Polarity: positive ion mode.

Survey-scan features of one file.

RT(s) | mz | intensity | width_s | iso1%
1044 | 474.397 | 2.4e1 | 5 | -
1045 | 657.573 | 6.0e1 | 4 | -
1046 | 675.606 | 6.2e1 | 6 | -
1046 | 619.449 | 3.8e1 | 5 | -
1047 | 355.281 | 4.5e1 | 3 | -
1047 | 685.436 | 8.3e1 | 6 | -
1047 | 492.457 | 6.1e1 | 4 | -
1047 | 722.703 | 5.0e1 | 3 | -
1047 | 703.837 | 2.5e1 | 5 | -
1048 | 144.985 | 8.0e1 | 9 | -
1048 | 516.460 | 3.6e1 | 5 | -
1048 | 146.987 | 3.4e1 | 6 | -
1049 | 684.629 | 7.1e1 | 4 | -
1049 | 605.889 | 6.7e1 | 15 | -
1049 | 705.695 | 6.4e1 | 3 | -
1049 | 703.660 | 4.7e1 | 5 | -
1049 | 493.437 | 4.6e1 | 9 | -
1049 | 425.371 | 2.5e1 | 3 | -
1050 | 535.493 | 7.6e1 | 4 | -
1050 | 587.515 | 7.2e1 | 7 | -
1050 | 523.481 | 5.9e1 | 7 | -
1050 | 601.539 | 8.9e1 | 4 | -
1050 | 586.524 | 8.6e1 | 9 | -
1050 | 708.750 | 5.7e1 | 6 | -
1051 | 443.334 | 5.7e1 | 3 | -
1051 | 731.717 | 5.2e1 | 3 | -
1051 | 641.544 | 5.1e1 | 3 | -
1051 | 572.507 | 8.6e1 | 3 | -
1051 | 1110.715 | 3.1e1 | 3 | -
1052 | 631.571 | 8.9e1 | 5 | -
1052 | 535.484 | 7.2e1 | 6 | -
1052 | 694.769 | 4.7e1 | 6 | -
1052 | 686.436 | 3.5e1 | 7 | -
1052 | 505.416 | 3.0e1 | 5 | -
1053 | 703.669 | 5.4e1 | 3 | -
1053 | 146.977 | 4.1e1 | 5 | -
1053 | 735.763 | 3.5e1 | 5 | -
1053 | 706.694 | 8.6e1 | 6 | -
1053 | 718.721 | 8.2e1 | 6 | -
1053 | 671.613 | 5.5e1 | 4 | -
1053 | 669.587 | 4.6e1 | 4 | -
1054 | 694.670 | 7.9e1 | 3 | -
1054 | 129.989 | 5.3e1 | 3 | -
1055 | 716.689 | 7.4e1 | 5 | -
1055 | 689.659 | 6.8e1 | 3 | -
1055 | 472.473 | 2.7e1 | 3 | -
1056 | 469.920 | 7.9e1 | 3 | -
1056 | 494.472 | 5.6e1 | 5 | -
1056 | 129.985 | 3.9e1 | 3 | -
1056 | 502.420 | 3.6e1 | 7 | -
1056 | 546.498 | 6.8e1 | 4 | -
1056 | 720.697 | 6.4e1 | 5 | -
1056 | 661.590 | 5.9e1 | 5 | -
1056 | 500.480 | 3.0e1 | 5 | -
1058 | 700.665 | 6.2e1 | 4 | -
1059 | 809.842 | 7.7e1 | 5 | -
1059 | 600.544 | 8.2e1 | 6 | -
1059 | 551.532 | 8.0e1 | 4 | -
1059 | 605.900 | 7.6e1 | 5 | -
1059 | 802.788 | 6.4e1 | 4 | -
1059 | 907.805 | 6.0e1 | 5 | -
1059 | 1586.622 | 6.0e1 | 6 | -
1059 | 537.504 | 5.6e1 | 5 | -
1060 | 431.922 | 3.1e1 | 4 | -
1061 | 492.452 | 4.1e1 | 6 | -
1061 | 629.568 | 6.8e1 | 4 | -
1061 | 643.571 | 6.0e1 | 3 | -
1062 | 570.538 | 6.1e1 | 3 | -
1062 | 577.537 | 8.8e1 | 9 | -
1063 | 734.790 | 8.2e1 | 4 | -
1063 | 561.513 | 7.8e1 | 3 | -
1063 | 1518.606 | 7.2e1 | 4 | -
1063 | 1144.761 | 4.8e1 | 6 | -
1063 | 544.471 | 4.6e1 | 5 | -
1063 | 628.549 | 9.0e1 | 4 | -
1063 | 802.770 | 6.6e1 | 5 | -
1063 | 673.619 | 4.7e1 | 6 | -
1064 | 693.676 | 5.4e1 | 5 | -
1065 | 520.479 | 8.1e1 | 5 | -
1065 | 612.623 | 5.2e1 | 5 | -
1065 | 478.419 | 2.7e1 | 6 | -
1065 | 718.652 | 4.0e1 | 4 | -
1066 | 518.470 | 5.3e1 | 8 | -
1066 | 715.629 | 4.1e1 | 5 | -
1067 | 670.617 | 6.8e1 | 7 | -
1068 | 673.633 | 6.8e1 | 3 | -
1068 | 710.638 | 5.1e1 | 4 | -
1069 | 103.508 | 8.2e1 | 2 | -
1071 | 159.968 | 8.8e1 | 4 | -
1071 | 156.971 | 7.2e1 | 12 | -
1071 | 158.006 | 5.8e1 | 3 | -
1071 | 127.971 | 2.6e1 | 7 | -
1071 | 413.806 | 1.7e1 | 4 | -
1072 | 109.022 | 4.7e1 | 15 | -
1072 | 112.963 | 3.3e1 | 5 | -
1073 | 114.965 | 3.6e1 | 7 | -
1073 | 110.520 | 8.4e1 | 8 | -
1074 | 398.760 | 3.0e1 | 3 | -
1074 | 425.766 | 2.6e1 | 4 | -
1074 | 159.965 | 9.1e1 | 7 | -
1074 | 201.002 | 5.7e1 | 5 | -
1075 | 241.883 | 5.2e1 | 3 | -
1076 | 171.997 | 8.8e1 | 5 | -
1076 | 187.962 | 3.7e1 | 4 | -
1076 | 145.927 | 2.2e1 | 3 | -
1076 | 338.843 | 7.5e1 | 7 | -
1077 | 695.626 | 2.9e1 | 5 | -
1077 | 127.451 | 1.4e1 | 5 | -
1078 | 503.748 | 5.1e1 | 7 | -
1078 | 676.673 | 2.5e1 | 3 | -
1078 | 339.834 | 2.2e1 | 5 | -
1078 | 731.613 | 1.8e1 | 3 | -
1078 | 308.882 | 1.4e1 | 3 | -
1078 | 184.972 | 7.3e1 | 3 | -
1078 | 847.522 | 2.2e1 | 5 | -
1079 | 165.447 | 6.2e1 | 6 | -
1079 | 131.978 | 2.1e1 | 6 | -
1080 | 258.885 | 7.9e1 | 7 | -
1080 | 143.962 | 3.1e1 | 3 | -
1080 | 201.013 | 1.7e1 | 4 | -
1080 | 149.958 | 6.4e1 | 8 | -
1080 | 110.518 | 5.4e1 | 5 | -
1080 | 112.014 | 5.3e1 | 5 | -
1080 | 683.620 | 1.8e1 | 5 | -
1081 | 110.521 | 5.8e1 | 6 | -
1081 | 305.872 | 3.9e1 | 4 | -
1081 | 408.769 | 2.2e1 | 5 | -
1081 | 153.949 | 1.8e1 | 6 | -
1081 | 351.892 | 2.1e1 | 5 | -
1081 | 157.999 | 1.8e1 | 4 | -
1081 | 469.777 | 1.1e1 | 3 | -
1082 | 165.449 | 7.9e1 | 17 | -
1082 | 139.969 | 7.4e1 | 7 | -
1082 | 144.985 | 4.3e1 | 3 | -
1082 | 174.958 | 2.5e1 | 5 | -
1082 | 146.976 | 2.4e1 | 5 | -
1082 | 159.970 | 6.0e1 | 8 | -
1082 | 422.784 | 1.7e1 | 4 | -
1083 | 171.996 | 6.3e1 | 6 | -
1083 | 153.002 | 1.8e1 | 4 | -
1084 | 100.505 | 2.2e1 | 4 | -
1084 | 249.374 | 2.0e1 | 4 | -
1084 | 112.017 | 3.8e1 | 7 | -
1084 | 275.895 | 2.8e1 | 5 | -
1084 | 225.898 | 1.9e1 | 5 | -
1085 | 603.648 | 2.0e1 | 2 | -
1085 | 155.992 | 1.7e1 | 5 | -
1085 | 100.509 | 2.5e1 | 10 | -
1086 | 184.982 | 4.9e1 | 4 | -
1086 | 156.970 | 3.1e1 | 5 | -
1086 | 174.964 | 1.7e1 | 4 | -
1087 | 109.022 | 1.3e1 | 2 | -
1088 | 144.983 | 1.8e1 | 4 | -
1088 | 342.849 | 1.4e1 | 7 | -
1088 | 495.762 | 1.1e1 | 5 | -
1089 | 338.845 | 7.4e1 | 14 | -
1090 | 453.725 | 1.0e1 | 4 | -
1090 | 223.901 | 2.4e1 | 4 | -
1090 | 140.965 | 2.2e1 | 2 | -
1090 | 126.970 | 1.8e1 | 3 | -
1091 | 258.886 | 7.1e1 | 3 | -
1091 | 153.945 | 1.5e1 | 5 | -
1091 | 154.986 | 7.9e1 | 8 | -
1091 | 143.962 | 4.9e1 | 7 | -
1092 | 488.740 | 9.1e0 | 5 | -
1092 | 463.724 | 4.4e0 | 3 | -
1093 | 236.935 | 2.6e1 | 6 | -
1093 | 358.821 | 9.1e0 | 4 | -
1093 | 341.881 | 6.1e0 | 4 | -
1094 | 173.937 | 7.5e0 | 3 | -
1095 | 129.032 | 6.3e0 | 5 | -
1095 | 142.963 | 7.0e1 | 11 | -
1095 | 258.882 | 5.5e1 | 6 | -
1095 | 159.970 | 5.2e1 | 6 | -
1095 | 385.817 | 2.3e1 | 4 | -
1095 | 100.504 | 1.4e1 | 6 | -
1097 | 111.024 | 6.5e1 | 9 | -
1097 | 249.063 | 5.2e0 | 4 | -
1098 | 304.884 | 2.1e1 | 4 | -
1098 | 110.515 | 1.0e1 | 4 | -
1098 | 174.466 | 6.2e0 | 3 | -
1098 | 158.002 | 2.0e1 | 3 | -
1098 | 165.959 | 7.1e0 | 4 | -
1099 | 193.923 | 8.9e1 | 3 | -
1099 | 579.667 | 3.0e0 | 4 | -
1099 | 114.976 | 1.9e1 | 3 | -
1100 | 166.465 | 6.3e0 | 5 | -
1100 | 165.458 | 2.2e1 | 5 | -
1101 | 256.878 | 1.0e1 | 6 | -
1101 | 126.967 | 1.0e1 | 4 | -
1102 | 142.966 | 6.0e1 | 2 | -
1102 | 151.948 | 1.6e1 | 6 | -
1102 | 112.946 | 1.1e1 | 3 | -
1102 | 107.955 | 6.1e0 | 5 | -
1102 | 100.929 | 6.1e0 | 7 | -
1103 | 143.963 | 5.3e1 | 10 | -
1104 | 117.927 | 1.0e1 | 3 | -
1104 | 188.957 | 4.1e0 | 5 | -
1104 | 144.981 | 1.8e1 | 4 | -
1104 | 101.045 | 1.2e1 | 7 | -
1104 | 102.026 | 5.1e0 | 5 | -
1105 | 223.910 | 1.0e1 | 4 | -
1106 | 112.954 | 5.0e0 | 3 | -
1106 | 142.963 | 5.8e1 | 5 | -
1106 | 157.027 | 8.1e0 | 4 | -
1106 | 410.800 | 5.1e0 | 5 | -
1107 | 139.966 | 6.0e1 | 5 | -
1107 | 153.941 | 1.4e1 | 4 | -
1107 | 295.889 | 6.1e0 | 4 | -
1107 | 234.941 | 5.8e1 | 5 | -
1107 | 118.942 | 2.2e1 | 4 | -
1107 | 124.959 | 7.1e0 | 3 | -
1107 | 457.746 | 3.0e0 | 3 | -
1109 | 129.049 | 7.1e0 | 4 | -
1110 | 304.892 | 1.1e1 | 5 | -
1111 | 415.762 | 9.1e0 | 3 | -
1111 | 119.055 | 7.1e0 | 3 | -
1111 | 157.995 | 6.8e0 | 4 | -
1111 | 223.900 | 8.1e0 | 3 | -
1112 | 126.968 | 1.0e1 | 2 | -
1112 | 100.931 | 7.1e0 | 2 | -
1113 | 184.974 | 1.6e1 | 3 | -
1114 | 111.025 | 3.0e1 | 6 | -
1114 | 410.774 | 6.1e0 | 5 | -
1115 | 118.945 | 4.8e1 | 10 | -
1115 | 163.940 | 1.2e1 | 3 | -
1116 | 340.821 | 6.1e0 | 6 | -
1119 | 310.831 | 1.2e1 | 5 | -
1119 | 145.945 | 3.2e1 | 7 | -
1120 | 186.959 | 6.2e1 | 15 | -
1120 | 128.953 | 3.9e1 | 8 | -
1121 | 143.958 | 5.1e1 | 5 | -
1122 | 135.949 | 3.5e1 | 5 | -
1122 | 136.937 | 4.6e0 | 4 | -
1122 | 124.955 | 4.1e0 | 4 | -
1122 | 218.902 | 3.0e0 | 4 | -
1123 | 182.976 | 5.8e1 | 10 | -
1123 | 115.005 | 3.7e0 | 4 | -
1124 | 142.963 | 3.0e1 | 2 | -
1124 | 151.951 | 8.6e0 | 4 | -
1124 | 185.976 | 4.1e0 | 3 | -
1124 | 452.724 | 2.0e0 | 4 | -
1124 | 256.901 | 5.1e0 | 4 | -
1124 | 161.990 | 3.0e0 | 4 | -
1125 | 149.944 | 9.1e0 | 4 | -
1126 | 142.959 | 3.2e1 | 6 | -
1126 | 559.725 | 3.0e0 | 5 | -
1126 | 137.976 | 3.0e0 | 4 | -
1127 | 179.069 | 4.1e0 | 2 | -
1128 | 135.945 | 3.6e1 | 4 | -
1129 | 157.026 | 5.1e0 | 5 | -
1129 | 654.743 | 2.0e0 | 3 | -
1129 | 193.922 | 3.1e1 | 8 | -
1129 | 183.004 | 1.9e1 | 3 | -
1130 | 410.774 | 8.1e0 | 3 | -
1131 | 102.013 | 5.1e0 | 6 | -
1131 | 187.968 | 4.1e0 | 3 | -
1132 | 118.942 | 5.2e1 | 4 | -
1132 | 142.782 | 3.0e0 | 4 | -
1132 | 572.713 | 2.0e0 | 5 | -
1132 | 111.984 | 3.0e0 | 5 | -
1133 | 130.002 | 9.1e0 | 5 | -
1133 | 242.876 | 6.1e0 | 5 | -
1133 | 135.948 | 5.2e1 | 3 | -
1133 | 113.968 | 4.2e1 | 4 | -
1133 | 342.830 | 2.0e0 | 3 | -
1134 | 287.913 | 5.1e0 | 6 | -
1134 | 165.453 | 3.0e0 | 4 | -
1134 | 118.947 | 5.4e1 | 3 | -
1134 | 156.965 | 8.2e0 | 5 | -
1135 | 186.959 | 6.1e1 | 6 | -
1136 | 101.049 | 9.1e0 | 5 | -
1136 | 135.951 | 3.9e1 | 5 | -
1136 | 117.936 | 2.7e1 | 8 | -
1137 | 100.942 | 1.0e1 | 5 | -
1137 | 207.011 | 4.1e0 | 7 | -
1137 | 142.746 | 3.0e0 | 3 | -
1138 | 136.960 | 8.1e0 | 4 | -
1138 | 113.964 | 4.3e1 | 5 | -
1138 | 140.998 | 1.3e1 | 4 | -
1139 | 186.952 | 3.9e1 | 4 | -
1139 | 114.979 | 8.3e0 | 5 | -
1139 | 208.939 | 6.1e0 | 4 | -
1140 | 417.870 | 2.0e0 | 5 | -
1140 | 145.945 | 3.9e1 | 6 | -
1140 | 102.015 | 4.6e0 | 7 | -
1140 | 106.995 | 4.1e0 | 4 | -
1140 | 148.939 | 4.1e0 | 3 | -
1141 | 153.954 | 5.6e0 | 3 | -
1141 | 342.848 | 3.0e0 | 3 | -
1141 | 142.965 | 2.7e1 | 6 | -
1141 | 151.935 | 6.5e0 | 3 | -
1142 | 139.961 | 2.4e1 | 5 | -
1142 | 184.988 | 2.0e1 | 4 | -
1142 | 179.091 | 5.1e0 | 2 | -
1142 | 466.799 | 4.1e0 | 6 | -
1142 | 136.953 | 5.1e0 | 5 | -
1143 | 102.010 | 6.1e0 | 6 | -
1143 | 130.010 | 5.3e0 | 5 | -
1143 | 171.155 | 4.1e0 | 6 | -
1143 | 111.965 | 5.1e0 | 2 | -
1143 | 114.963 | 5.1e0 | 3 | -
1143 | 137.948 | 4.1e0 | 5 | -
1145 | 347.835 | 2.0e0 | 4 | -
1146 | 130.968 | 5.4e1 | 4 | -
1146 | 101.040 | 1.1e1 | 4 | -
1146 | 101.070 | 3.2e0 | 4 | -
1146 | 163.939 | 2.2e1 | 4 | -
1147 | 107.955 | 2.0e1 | 5 | -
1147 | 114.998 | 6.7e0 | 4 | -
1147 | 341.833 | 3.0e0 | 3 | -
1147 | 142.234 | 2.0e0 | 5 | -
1147 | 411.789 | 2.0e0 | 5 | -
1148 | 396.801 | 3.0e0 | 4 | -
1149 | 139.957 | 1.4e1 | 4 | -
1149 | 305.864 | 2.0e0 | 3 | -
1149 | 128.037 | 8.1e0 | 2 | -
1149 | 125.972 | 4.1e0 | 5 | -
1150 | 118.945 | 6.1e1 | 11 | -
1150 | 114.967 | 1.0e1 | 3 | -
1150 | 103.961 | 3.0e0 | 4 | -
1151 | 102.023 | 5.1e0 | 3 | -
1151 | 128.954 | 2.8e1 | 8 | -
1152 | 139.968 | 2.6e1 | 8 | -
1152 | 237.968 | 2.0e0 | 5 | -
1153 | 100.939 | 1.1e1 | 3 | -
1153 | 236.957 | 1.0e1 | 4 | -
1154 | 113.964 | 3.4e1 | 11 | -
1154 | 106.988 | 7.1e0 | 4 | -
1154 | 297.075 | 4.1e0 | 4 | -
1154 | 159.920 | 2.0e0 | 3 | -
1154 | 131.936 | 3.0e0 | 4 | -
1155 | 112.957 | 3.0e0 | 4 | -
1155 | 110.971 | 2.0e0 | 6 | -
1156 | 142.962 | 2.6e1 | 9 | -
1156 | 130.966 | 4.9e1 | 9 | 10
1156 | 210.919 | 1.2e1 | 6 | -
1156 | 126.986 | 4.1e0 | 4 | -
1157 | 139.022 | 1.0e1 | 4 | -
1157 | 116.957 | 6.1e0 | 5 | -
1157 | 126.938 | 4.1e0 | 6 | -
1157 | 135.946 | 5.1e1 | 10 | -
1158 | 145.938 | 4.7e1 | 6 | -
1158 | 160.968 | 4.4e0 | 5 | -
1158 | 119.941 | 2.0e0 | 6 | -
1158 | 523.673 | 2.0e0 | 6 | -
1159 | 146.946 | 2.0e1 | 5 | -
1159 | 259.891 | 4.1e0 | 4 | -
1160 | 118.942 | 4.8e1 | 9 | -
1160 | 102.014 | 7.1e0 | 3 | -
1160 | 126.976 | 2.0e0 | 3 | -
1161 | 149.954 | 8.1e0 | 4 | -
1161 | 100.932 | 7.1e0 | 9 | -
1162 | 135.941 | 5.2e1 | 5 | -
1162 | 129.993 | 3.0e0 | 4 | -
1162 | 107.952 | 2.4e1 | 5 | -
1162 | 144.959 | 4.3e0 | 6 | -
1163 | 106.997 | 1.2e1 | 3 | -
1164 | 163.948 | 3.3e1 | 6 | -
1164 | 111.025 | 1.8e1 | 3 | -
1164 | 129.046 | 7.5e0 | 11 | -
1164 | 116.970 | 4.1e0 | 6 | -
1165 | 112.969 | 3.0e0 | 5 | -
1167 | 147.955 | 5.1e0 | 4 | -
1168 | 126.944 | 3.0e0 | 5 | -
